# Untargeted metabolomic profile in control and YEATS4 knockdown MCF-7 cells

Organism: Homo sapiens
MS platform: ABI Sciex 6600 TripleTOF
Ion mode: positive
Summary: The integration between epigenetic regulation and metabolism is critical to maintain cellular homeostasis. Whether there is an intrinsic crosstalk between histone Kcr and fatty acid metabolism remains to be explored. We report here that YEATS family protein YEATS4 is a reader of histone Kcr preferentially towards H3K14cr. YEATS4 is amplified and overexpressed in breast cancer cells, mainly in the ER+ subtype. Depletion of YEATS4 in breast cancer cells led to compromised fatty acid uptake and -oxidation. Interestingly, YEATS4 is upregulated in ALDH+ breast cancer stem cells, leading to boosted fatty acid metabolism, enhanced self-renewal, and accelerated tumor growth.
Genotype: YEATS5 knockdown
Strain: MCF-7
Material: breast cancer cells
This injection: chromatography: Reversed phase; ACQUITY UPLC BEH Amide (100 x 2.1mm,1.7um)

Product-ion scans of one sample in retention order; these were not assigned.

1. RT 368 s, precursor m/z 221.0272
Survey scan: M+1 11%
major, > 30 %	73.000 / 87.979 / 104.106 / 114.054 / 124.007 / 149.111 / 153.046 / 153.187 / 154.023 / 154.972 / 155.848 / 156.074 / 156.997 / 158.025 / 161.088 / 162.111 / 168.085 / 179.115 / 188.094 / 189.099 / 196.181 / 204.132

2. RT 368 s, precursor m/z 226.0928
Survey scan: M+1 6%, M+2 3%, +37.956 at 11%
major, > 30 %	86.099 / 125.003 / 166.065 / 167.015
moderate, 10–30 %	71.074 / 98.986 / 104.109 / 122.986 / 124.012
minor, ≤ 10 %	43.017 / 56.052 / 56.969 / 60.085 / 64.979 / 67.981 / 79.053 / 96.015 / 97.085 / 97.994 / 113.989 / 184.077 / 226.089

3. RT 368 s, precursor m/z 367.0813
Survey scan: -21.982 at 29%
major, > 30 %	154.980 / 168.008 / 181.993 / 196.026
moderate, 10–30 %	70.069 / 86.099 / 104.106 / 110.073 / 125.003 / 165.998 / 167.013 / 176.152 / 178.990 / 179.980 / 182.986 / 213.130 / 221.079 / 250.071 / 262.068 / 270.150 / 277.089 / 323.089

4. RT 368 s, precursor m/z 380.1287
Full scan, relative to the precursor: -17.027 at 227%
major, > 30 %	76.023 / 84.046 / 130.055 / 148.047 / 179.053 / 233.067
moderate, 10–30 %	142.036 / 155.082 / 162.027 / 169.064 / 176.048 / 181.990 / 215.055 / 216.076 / 234.087 / 305.098
minor, ≤ 10 %	58.993 / 131.060 / 144.011 / 187.062 / 243.052 / 245.065

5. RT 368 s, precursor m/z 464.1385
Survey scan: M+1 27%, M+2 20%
major, > 30 %	104.108 / 296.074
moderate, 10–30 %	86.095 / 221.029 / 237.003 / 280.105
minor, ≤ 10 %	130.032 / 131.058 / 147.090 / 148.051 / 162.034 / 176.042 / 179.053 / 187.037 / 233.082 / 234.085 / 279.259 / 289.033 / 297.170 / 338.750 / 339.114 / 382.119

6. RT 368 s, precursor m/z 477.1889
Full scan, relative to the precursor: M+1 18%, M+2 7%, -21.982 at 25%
major, > 30 %	280.103
moderate, 10–30 %	104.109 / 221.025

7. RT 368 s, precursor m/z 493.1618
major, > 30 %	104.109 / 236.999 / 280.105 / 296.074
moderate, 10–30 %	221.025
minor, ≤ 10 %	71.075 / 86.100 / 87.052 / 173.060 / 220.078 / 222.044 / 248.186 / 279.247 / 281.110 / 283.945 / 289.961 / 342.219 / 346.149 / 433.142 / 434.076 / 474.452

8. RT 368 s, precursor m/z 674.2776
major, > 30 %	280.105 / 477.186
moderate, 10–30 %	104.109 / 221.031 / 296.083 / 674.284
minor, ≤ 10 %	94.075 / 168.044 / 236.995 / 266.239 / 279.226 / 280.924 / 284.009 / 288.035 / 293.810 / 340.921 / 396.076 / 417.153 / 417.265 / 434.175 / 475.729 / 485.146

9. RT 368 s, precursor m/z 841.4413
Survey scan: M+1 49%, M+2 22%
major, > 30 %	841.443
minor, ≤ 10 %	104.106 / 128.011 / 132.082 / 154.037 / 195.228 / 218.170 / 231.247 / 258.127 / 272.147 / 280.103 / 294.936 / 300.769 / 305.221 / 315.176 / 320.236 / 341.185 / 358.440 / 477.183 / 583.954 / 765.796 / 838.856

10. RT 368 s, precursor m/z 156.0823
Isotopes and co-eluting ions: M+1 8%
major, > 30 %	83.064 / 93.049 / 110.076
moderate, 10–30 %	82.055
minor, ≤ 10 %	56.052 / 68.052 / 81.048 / 95.064

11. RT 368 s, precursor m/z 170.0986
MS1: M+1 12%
major, > 30 %	83.063 / 96.071 / 124.090
moderate, 10–30 %	56.050 / 68.050 / 81.048 / 93.047 / 97.081 / 109.079 / 110.074
minor, ≤ 10 %	41.039 / 66.036 / 82.054 / 95.063 / 125.074

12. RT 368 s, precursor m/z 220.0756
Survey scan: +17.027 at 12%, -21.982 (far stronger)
major, > 30 %	74.063 / 83.063 / 96.070 / 124.089
moderate, 10–30 %	46.071 / 54.033 / 56.053 / 62.984 / 68.051 / 70.067 / 73.030 / 81.048 / 82.055 / 84.044 / 87.980 / 95.060 / 100.046 / 101.025 / 109.080 / 113.075 / 159.078 / 177.071

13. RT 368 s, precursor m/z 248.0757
major, > 30 %	85.031
moderate, 10–30 %	57.034 / 60.083 / 86.100 / 104.105 / 144.102
minor, ≤ 10 %	56.051 / 58.070 / 59.073 / 82.066 / 84.047 / 93.047 / 95.991 / 99.052 / 103.042 / 107.070 / 115.036 / 131.052 / 136.062 / 159.054 / 161.159 / 188.991

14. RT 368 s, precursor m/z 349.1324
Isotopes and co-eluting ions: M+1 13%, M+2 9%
major, > 30 %	84.048 / 130.053 / 142.036 / 170.036 / 171.080
moderate, 10–30 %	76.023 / 245.067 / 349.130
minor, ≤ 10 %	56.049 / 80.050 / 114.039 / 116.015 / 126.055 / 144.017 / 147.085 / 153.072 / 162.029 / 179.055 / 199.064 / 227.056 / 229.085 / 291.072

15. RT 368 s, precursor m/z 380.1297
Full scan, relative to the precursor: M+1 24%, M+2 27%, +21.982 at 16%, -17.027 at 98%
major, > 30 %	76.024 / 84.047 / 148.046 / 162.024 / 233.065
moderate, 10–30 %	130.056 / 131.057 / 142.036 / 144.017 / 170.036 / 171.082 / 176.039 / 179.055 / 234.092 / 245.065 / 291.082
minor, ≤ 10 %	58.997 / 86.990 / 116.018 / 154.053 / 185.047 / 187.058

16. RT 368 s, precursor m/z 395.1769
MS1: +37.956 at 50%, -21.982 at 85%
major, > 30 %	220.069
moderate, 10–30 %	177.068
minor, ≤ 10 %	55.967 / 64.919 / 74.051 / 105.143 / 106.012 / 130.056 / 148.049 / 179.048 / 192.218 / 203.043 / 233.065 / 236.214 / 236.846 / 239.015 / 242.124 / 242.804 / 258.988 / 261.077 / 291.135 / 334.143

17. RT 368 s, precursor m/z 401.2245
major, > 30 %	70.065 / 155.087 / 157.101 / 169.134 / 197.137 / 220.073 / 247.146 / 254.153 / 401.222
moderate, 10–30 %	72.088 / 93.941 / 111.017 / 114.044 / 123.061 / 127.094 / 130.047 / 137.070 / 139.181 / 148.095 / 165.047 / 187.081 / 195.975

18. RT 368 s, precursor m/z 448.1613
major, > 30 %	104.108 / 221.027 / 280.098
minor, ≤ 10 %	86.100 / 191.044 / 198.977

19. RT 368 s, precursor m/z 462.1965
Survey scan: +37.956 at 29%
major, > 30 %	97.031 / 115.041 / 133.051 / 163.063 / 211.071 / 280.100 / 341.032 / 402.989
moderate, 10–30 %	73.054 / 85.034 / 104.108 / 147.073 / 221.027 / 229.074 / 241.084 / 295.112 / 429.106
minor, ≤ 10 %	57.031 / 61.029 / 69.031 / 86.100 / 127.038

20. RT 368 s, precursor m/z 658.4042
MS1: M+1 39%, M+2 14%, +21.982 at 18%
major, > 30 %	658.405
moderate, 10–30 %	244.171
minor, ≤ 10 %	86.099 / 104.101 / 133.053 / 145.023 / 147.117 / 220.065 / 226.159 / 258.125 / 274.158 / 280.105 / 302.140 / 310.186 / 357.252 / 400.049 / 401.206 / 415.244 / 456.344 / 504.307 / 550.523 / 656.362

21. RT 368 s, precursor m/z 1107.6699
major, > 30 %	1107.664
moderate, 10–30 %	658.412
minor, ≤ 10 %	118.107 / 166.933 / 203.073 / 244.171 / 267.063 / 296.066 / 333.868 / 415.252 / 429.459 / 452.016 / 467.410 / 477.202 / 494.846 / 504.322 / 553.677 / 603.586 / 640.676 / 658.279 / 726.471 / 868.212

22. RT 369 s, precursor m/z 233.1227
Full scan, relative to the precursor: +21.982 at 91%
major, > 30 %	72.082
moderate, 10–30 %	55.055
minor, ≤ 10 %	56.052 / 57.056 / 58.068 / 70.071 / 73.035 / 74.024 / 84.044 / 86.022 / 86.905 / 88.041 / 116.039 / 129.071 / 134.045 / 170.093 / 176.935 / 215.117 / 216.047

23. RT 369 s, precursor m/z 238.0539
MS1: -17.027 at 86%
major, > 30 %	195.010
moderate, 10–30 %	59.051 / 72.084 / 125.077
minor, ≤ 10 %	55.057 / 67.056 / 87.047 / 108.055 / 109.030 / 111.057 / 115.041 / 119.065 / 120.973 / 126.057 / 132.062 / 150.050 / 155.992 / 157.075 / 164.005 / 165.001 / 181.071 / 183.866

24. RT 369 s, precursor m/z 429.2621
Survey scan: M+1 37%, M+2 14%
major, > 30 %	116.074 / 255.146 / 332.199 / 342.186 / 368.072 / 386.085
moderate, 10–30 %	46.069 / 70.070 / 130.059 / 153.043 / 156.058 / 158.101 / 170.009 / 175.126 / 213.132 / 214.057 / 221.031 / 294.029 / 300.206 / 314.184 / 324.025 / 411.087

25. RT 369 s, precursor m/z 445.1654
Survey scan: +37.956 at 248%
major, > 30 %	85.029 / 189.003 / 213.118 / 221.021 / 280.103 / 429.261
moderate, 10–30 %	70.069 / 104.086 / 115.050 / 116.073 / 134.094 / 147.076 / 169.114 / 176.106 / 220.065 / 246.056 / 248.080 / 270.154 / 282.040 / 304.154 / 341.019 / 348.228

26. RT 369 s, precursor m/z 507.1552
major, > 30 %	286.047 / 361.063 / 378.105 / 419.012 / 432.119
moderate, 10–30 %	84.046 / 127.855 / 141.001 / 176.104 / 177.039 / 184.035 / 185.041 / 186.075 / 200.060 / 211.028 / 221.021 / 230.139 / 231.055 / 235.037 / 258.122 / 260.077 / 275.080

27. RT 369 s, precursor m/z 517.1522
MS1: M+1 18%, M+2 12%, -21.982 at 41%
major, > 30 %	280.105
moderate, 10–30 %	104.108 / 221.027
minor, ≤ 10 %	258.116 / 260.036 / 279.266 / 361.074 / 378.119

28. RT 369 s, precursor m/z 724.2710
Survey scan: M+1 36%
major, > 30 %	280.103
moderate, 10–30 %	221.023
minor, ≤ 10 %	104.109 / 689.097

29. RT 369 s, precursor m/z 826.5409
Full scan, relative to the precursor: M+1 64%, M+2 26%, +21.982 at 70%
major, > 30 %	280.098
moderate, 10–30 %	53.074 / 59.916 / 73.874 / 86.109 / 104.111 / 258.120 / 260.025 / 282.108 / 380.067 / 437.261 / 492.575 / 507.908 / 509.296 / 512.202 / 611.053 / 647.549 / 669.635 / 680.066 / 681.004 / 724.416 / 724.820

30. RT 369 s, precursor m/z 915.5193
major, > 30 %	826.520 / 912.661
moderate, 10–30 %	47.072 / 152.812 / 167.113 / 246.125 / 286.161 / 296.079 / 314.067 / 387.262 / 428.420 / 431.147 / 442.739 / 466.772 / 468.702 / 513.170 / 535.905 / 548.527 / 570.305 / 601.372 / 647.084 / 649.654

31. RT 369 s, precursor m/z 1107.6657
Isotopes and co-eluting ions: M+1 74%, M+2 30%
major, > 30 %	1107.655
minor, ≤ 10 %	128.040 / 188.157 / 300.701 / 451.869 / 488.013 / 605.394 / 649.331 / 657.054 / 666.740 / 716.994 / 760.726 / 761.552 / 762.844 / 770.186 / 770.587 / 783.330 / 796.031 / 805.297 / 915.508 / 1034.277 / 1092.785

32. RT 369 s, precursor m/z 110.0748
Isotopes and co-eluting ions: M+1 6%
major, > 30 %	56.052 / 66.036 / 82.055 / 83.064 / 93.050
moderate, 10–30 %	42.036 / 49.063 / 54.038 / 81.048 / 110.076
minor, ≤ 10 %	41.045 / 43.046 / 44.001 / 45.031 / 45.921 / 46.071 / 46.919 / 52.021 / 67.044 / 68.043 / 69.047 / 72.057

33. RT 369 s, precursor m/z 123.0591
major, > 30 %	42.035 / 80.053
moderate, 10–30 %	41.027 / 78.037
minor, ≤ 10 %	40.018 / 41.915 / 51.038 / 53.042 / 56.053 / 66.020 / 79.032 / 80.969 / 82.054 / 83.063 / 93.043 / 94.067 / 96.051 / 105.055 / 106.033

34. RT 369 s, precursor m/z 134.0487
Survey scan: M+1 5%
major, > 30 %	46.029 / 74.024
moderate, 10–30 %	43.018 / 70.030
minor, ≤ 10 %	41.914 / 44.050 / 47.037 / 47.970 / 48.921 / 56.052 / 56.993 / 58.068 / 58.971 / 64.932 / 65.885 / 68.051 / 68.971 / 69.928 / 71.032 / 77.040 / 80.055 / 88.038

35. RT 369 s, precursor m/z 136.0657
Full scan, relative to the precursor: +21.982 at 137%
major, > 30 %	119.039 / 136.064
moderate, 10–30 %	92.025 / 109.013
minor, ≤ 10 %	42.037 / 43.033 / 44.050 / 46.064 / 48.037 / 49.007 / 51.040 / 52.030 / 53.897 / 55.030 / 58.083 / 65.015 / 67.037 / 77.016 / 82.039 / 91.058 / 94.046 / 105.142

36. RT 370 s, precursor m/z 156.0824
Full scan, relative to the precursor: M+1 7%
major, > 30 %	83.063 / 93.047 / 110.075
moderate, 10–30 %	82.054
minor, ≤ 10 %	56.050 / 68.050 / 81.048 / 95.063

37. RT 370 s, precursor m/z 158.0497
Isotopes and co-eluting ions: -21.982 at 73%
major, > 30 %	83.063 / 93.047 / 110.075
moderate, 10–30 %	43.018 / 56.051 / 82.055 / 95.062 / 99.008
minor, ≤ 10 %	60.047 / 66.036 / 68.052 / 70.031 / 71.014 / 72.082 / 81.046 / 84.084 / 88.041 / 112.086

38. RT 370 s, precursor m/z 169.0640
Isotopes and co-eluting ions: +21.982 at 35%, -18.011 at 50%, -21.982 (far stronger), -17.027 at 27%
major, > 30 %	96.047 / 124.080 / 134.063
moderate, 10–30 %	41.040 / 57.072 / 95.063 / 126.134 / 137.084 / 152.076
minor, ≤ 10 %	42.031 / 66.022 / 68.050 / 70.038 / 72.084 / 77.037 / 78.041 / 81.050 / 82.055 / 98.056 / 110.075 / 113.057 / 123.073

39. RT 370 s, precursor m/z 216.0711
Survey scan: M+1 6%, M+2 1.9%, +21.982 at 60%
major, > 30 %	44.050
minor, ≤ 10 %	98.987

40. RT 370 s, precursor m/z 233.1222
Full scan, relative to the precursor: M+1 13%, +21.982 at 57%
major, > 30 %	72.082
moderate, 10–30 %	44.051 / 55.055 / 98.986
minor, ≤ 10 %	43.016 / 46.028 / 56.050 / 57.057 / 58.068 / 62.063 / 70.067 / 73.032 / 74.027 / 84.047 / 88.040 / 104.069 / 116.039 / 120.030 / 134.053 / 147.011 / 170.082 / 228.120

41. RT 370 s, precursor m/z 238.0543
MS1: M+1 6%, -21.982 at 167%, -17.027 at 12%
major, > 30 %	195.010
moderate, 10–30 %	115.041
minor, ≤ 10 %	120.971 / 125.074 / 176.995

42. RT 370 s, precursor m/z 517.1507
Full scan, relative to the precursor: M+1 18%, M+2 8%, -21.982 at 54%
major, > 30 %	280.105
moderate, 10–30 %	104.109 / 156.069 / 221.023
minor, ≤ 10 %	60.050 / 70.065 / 72.065 / 87.044 / 115.952 / 116.073 / 130.031 / 158.100 / 175.130 / 184.784 / 185.099 / 201.034 / 231.996 / 258.109 / 259.122 / 260.039 / 270.122 / 276.098

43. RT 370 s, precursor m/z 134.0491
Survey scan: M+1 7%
major, > 30 %	74.025
moderate, 10–30 %	43.018 / 64.930 / 70.035
minor, ≤ 10 %	40.975 / 43.989 / 45.036 / 45.913 / 46.034 / 47.060 / 47.972 / 48.903 / 50.896 / 57.037 / 57.978 / 59.963 / 62.939 / 63.956 / 69.015 / 71.982 / 88.045 / 96.047

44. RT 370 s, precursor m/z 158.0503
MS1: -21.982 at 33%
major, > 30 %	43.018 / 70.029 / 99.011 / 110.073
moderate, 10–30 %	53.002 / 60.045 / 71.014 / 74.027 / 83.064 / 88.038 / 93.047 / 98.026 / 112.080
minor, ≤ 10 %	42.034 / 46.027 / 56.050 / 72.086 / 81.046 / 82.058 / 84.060 / 95.053 / 116.033

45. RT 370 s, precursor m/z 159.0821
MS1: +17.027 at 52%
major, > 30 %	70.068
minor, ≤ 10 %	41.039 / 43.056 / 68.051 / 86.060 / 98.979 / 113.073 / 114.059

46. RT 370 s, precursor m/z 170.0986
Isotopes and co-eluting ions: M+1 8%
major, > 30 %	83.062 / 96.071 / 124.090
moderate, 10–30 %	81.046 / 97.078 / 109.079
minor, ≤ 10 %	41.040 / 56.049 / 67.044 / 68.052 / 70.069 / 82.068 / 95.063 / 107.064 / 125.074

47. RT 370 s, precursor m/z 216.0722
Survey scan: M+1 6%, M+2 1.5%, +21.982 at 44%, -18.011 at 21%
major, > 30 %	44.051
minor, ≤ 10 %	98.987

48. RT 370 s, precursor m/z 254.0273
major, > 30 %	44.051 / 98.986 / 161.970
moderate, 10–30 %	62.064 / 80.973 / 118.924 / 136.939 / 192.963
minor, ≤ 10 %	42.975 / 48.004 / 69.038 / 70.065 / 87.051 / 88.041 / 113.076 / 143.952 / 148.025 / 150.038 / 154.949 / 165.058 / 179.982 / 209.163

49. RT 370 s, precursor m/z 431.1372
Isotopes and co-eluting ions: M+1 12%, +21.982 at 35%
major, > 30 %	44.050 / 198.060 / 216.072
moderate, 10–30 %	62.061
minor, ≤ 10 %	173.029

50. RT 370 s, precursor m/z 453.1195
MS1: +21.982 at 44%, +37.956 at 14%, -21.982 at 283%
major, > 30 %	195.012 / 238.054
moderate, 10–30 %	176.995
minor, ≤ 10 %	198.062 / 216.075

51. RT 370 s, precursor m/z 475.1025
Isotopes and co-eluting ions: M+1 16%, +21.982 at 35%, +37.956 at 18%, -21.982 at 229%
major, > 30 %	260.039
moderate, 10–30 %	198.981 / 238.054
minor, ≤ 10 %	106.027 / 167.983 / 177.000 / 185.993 / 195.012 / 242.023 / 321.992

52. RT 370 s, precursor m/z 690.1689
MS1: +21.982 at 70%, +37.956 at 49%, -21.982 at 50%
major, > 30 %	260.034 / 475.101
minor, ≤ 10 %	167.986 / 198.981 / 238.054 / 259.239 / 383.046 / 414.028 / 481.439 / 497.074 / 515.040 / 690.160

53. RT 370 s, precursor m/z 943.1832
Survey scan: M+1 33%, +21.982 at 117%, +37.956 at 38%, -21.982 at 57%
major, > 30 %	728.113 / 943.185
minor, ≤ 10 %	260.043 / 475.095 / 513.075 / 667.082

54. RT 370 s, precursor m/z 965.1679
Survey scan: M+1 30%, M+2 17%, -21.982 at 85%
major, > 30 %	965.173
moderate, 10–30 %	728.124
minor, ≤ 10 %	98.950 / 132.103 / 196.073 / 201.876 / 278.199 / 335.324 / 375.435 / 384.331 / 439.086 / 497.087 / 513.068 / 517.346 / 525.732 / 549.232 / 566.930 / 590.265 / 750.100 / 904.140 / 943.185 / 943.466

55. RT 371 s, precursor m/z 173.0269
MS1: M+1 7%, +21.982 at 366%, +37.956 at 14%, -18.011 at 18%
major, > 30 %	57.035 / 70.067 / 80.977 / 98.993 / 100.018 / 160.849
moderate, 10–30 %	46.056 / 47.986 / 50.005 / 55.898 / 57.948 / 58.069 / 59.036 / 60.060 / 61.970 / 82.053 / 83.055 / 84.046 / 103.039 / 109.989 / 155.028 / 161.209

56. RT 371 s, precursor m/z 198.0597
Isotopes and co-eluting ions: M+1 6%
major, > 30 %	44.050 / 98.976
minor, ≤ 10 %	54.991 / 65.093 / 70.071 / 81.043 / 91.908 / 95.062 / 96.998 / 104.895 / 109.033 / 110.073 / 153.069

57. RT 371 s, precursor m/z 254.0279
major, > 30 %	136.932 / 161.968
moderate, 10–30 %	70.034 / 73.026 / 78.990 / 85.056 / 87.051 / 88.042 / 98.980 / 118.926 / 140.073 / 148.015 / 150.033 / 151.982 / 166.027 / 191.114 / 192.966 / 197.987
minor, ≤ 10 %	162.910 / 163.924 / 164.111 / 165.101

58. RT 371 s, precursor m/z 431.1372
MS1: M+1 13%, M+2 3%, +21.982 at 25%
major, > 30 %	44.050 / 198.060 / 216.072
moderate, 10–30 %	62.061
minor, ≤ 10 %	173.023

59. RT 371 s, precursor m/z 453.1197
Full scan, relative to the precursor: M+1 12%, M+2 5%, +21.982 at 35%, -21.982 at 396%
major, > 30 %	195.010 / 238.054
moderate, 10–30 %	177.000
minor, ≤ 10 %	198.060 / 216.074

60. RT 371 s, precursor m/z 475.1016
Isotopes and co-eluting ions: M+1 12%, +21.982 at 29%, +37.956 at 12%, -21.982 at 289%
major, > 30 %	260.034
moderate, 10–30 %	198.981 / 238.058
minor, ≤ 10 %	167.984 / 177.004 / 185.997 / 195.008

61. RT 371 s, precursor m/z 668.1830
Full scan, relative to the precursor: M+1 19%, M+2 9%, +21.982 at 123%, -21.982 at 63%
major, > 30 %	238.056
moderate, 10–30 %	260.036 / 453.110
minor, ≤ 10 %	195.012 / 198.988 / 216.070 / 392.045 / 410.065 / 475.095 / 668.181

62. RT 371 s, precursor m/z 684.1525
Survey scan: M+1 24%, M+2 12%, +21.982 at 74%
major, > 30 %	408.035 / 469.089
moderate, 10–30 %	238.054 / 684.151
minor, ≤ 10 %	216.076 / 221.090 / 254.023 / 346.978 / 355.088 / 364.983 / 429.112 / 453.107 / 623.091

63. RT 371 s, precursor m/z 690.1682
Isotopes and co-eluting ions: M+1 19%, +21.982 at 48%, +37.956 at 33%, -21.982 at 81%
major, > 30 %	260.036 / 475.104
minor, ≤ 10 %	238.056 / 383.051 / 408.035 / 414.036 / 469.085 / 497.090 / 684.169 / 690.167
